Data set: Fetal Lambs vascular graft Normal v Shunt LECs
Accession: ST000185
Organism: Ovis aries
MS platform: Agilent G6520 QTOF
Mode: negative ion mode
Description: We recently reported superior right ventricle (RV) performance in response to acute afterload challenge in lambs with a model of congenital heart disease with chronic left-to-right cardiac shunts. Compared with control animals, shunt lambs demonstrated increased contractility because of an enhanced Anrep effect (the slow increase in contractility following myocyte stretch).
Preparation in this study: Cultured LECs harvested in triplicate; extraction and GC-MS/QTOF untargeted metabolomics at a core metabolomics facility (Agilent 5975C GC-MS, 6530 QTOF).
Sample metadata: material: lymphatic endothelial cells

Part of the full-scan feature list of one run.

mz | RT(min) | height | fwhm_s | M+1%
254.954 | 25.92 | 1.0e3 | 15 | -
248.970 | 25.94 | 1.4e3 | 7 | -
415.872 | 25.94 | 1.1e3 | 35 | -
220.923 | 25.94 | 8.7e2 | 34 | -
691.973 | 25.95 | 1.3e3 | 89 | -
214.913 | 25.95 | 1.0e3 | 67 | -
354.850 | 25.95 | 9.9e2 | 14 | -
166.022 | 25.97 | 9.1e2 | 51 | -
1176.233 | 25.97 | 8.9e2 | 57 | -
138.978 | 25.99 | 9.7e2 | 33 | -
441.867 | 25.99 | 8.8e2 | 25 | -
265.030 | 26.02 | 1.5e3 | 10 | -
233.925 | 26.02 | 1.2e3 | 15 | -
445.188 | 26.02 | 8.9e2 | 16 | -
194.880 | 26.04 | 2.3e3 | 182 | -
233.040 | 26.04 | 9.4e2 | 9 | -
122.032 | 26.04 | 8.8e2 | 72 | -
430.835 | 26.05 | 1.2e3 | 77 | -
305.217 | 26.05 | 9.7e2 | 54 | -
264.032 | 26.07 | 1.3e3 | 16 | -
138.981 | 26.07 | 1.1e3 | 14 | -
252.905 | 26.09 | 1.3e3 | 60 | -
410.856 | 26.10 | 1.7e3 | 85 | -
253.025 | 26.10 | 1.1e3 | 13 | -
442.860 | 26.10 | 8.9e2 | 25 | -
300.988 | 26.14 | 1.0e3 | 10 | -
433.293 | 26.14 | 9.8e2 | 22 | -
458.898 | 26.14 | 9.6e2 | 10 | -
396.218 | 26.14 | 8.8e2 | 22 | -
430.832 | 26.15 | 1.3e3 | 14 | 38
457.834 | 26.15 | 1.2e3 | 8 | -
462.899 | 26.15 | 9.2e2 | 13 | -
205.015 | 26.15 | 9.1e2 | 6 | -
312.898 | 26.15 | 8.7e2 | 19 | -
416.867 | 26.17 | 1.1e3 | 16 | -
490.800 | 26.17 | 9.5e2 | 55 | -
235.028 | 26.19 | 2.3e3 | 40 | -
254.951 | 26.19 | 9.1e2 | 16 | -
176.930 | 26.20 | 1.6e3 | 56 | -
248.970 | 26.20 | 1.2e3 | 7 | -
